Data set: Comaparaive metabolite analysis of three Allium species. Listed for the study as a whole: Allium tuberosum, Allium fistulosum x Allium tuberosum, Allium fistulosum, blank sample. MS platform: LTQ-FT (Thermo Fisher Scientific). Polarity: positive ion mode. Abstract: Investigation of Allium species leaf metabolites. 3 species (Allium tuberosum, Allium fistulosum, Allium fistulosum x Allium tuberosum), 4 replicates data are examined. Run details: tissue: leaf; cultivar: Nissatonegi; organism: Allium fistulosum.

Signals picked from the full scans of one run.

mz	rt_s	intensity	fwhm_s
395.191	1392	3.3e4	11
1213.621	1394	8.6e4	7
810.433	1394	4.5e4	301
221.066	1394	3.8e4	13
190.071	1394	2.0e4	34
593.188	1395	6.4e4	9
377.041	1395	4.9e4	233
969.397	1397	6.7e4	8
386.015	1399	7.8e4	226
306.999	1399	5.8e4	43
558.586	1399	3.7e4	13
315.093	1399	3.5e4	72
378.029	1399	1.7e4	20
376.046	1399	1.6e4	33
337.041	1401	7.7e4	9
901.336	1401	5.8e4	7
810.449	1401	2.3e4	147
502.080	1403	1.1e5	22
354.068	1403	6.7e4	11
355.139	1403	4.9e4	7
427.041	1403	4.8e4	194
540.947	1403	3.1e4	42
945.314	1403	2.4e4	9
534.218	1405	5.8e4	7
818.413	1405	2.0e4	46
905.511	1407	3.9e4	10
632.126	1407	3.4e4	16
382.029	1407	2.1e4	43
241.074	1409	8.4e4	14
448.218	1409	7.5e4	8
449.108	1409	5.6e4	8
269.138	1409	5.1e4	8
432.021	1409	1.9e4	32
142.097	1411	6.5e4	45
609.218	1411	5.5e4	11
590.166	1411	5.3e4	8
254.093	1411	4.9e4	11
811.377	1411	4.7e4	8
670.261	1411	3.8e4	19
609.310	1411	1.4e4	100
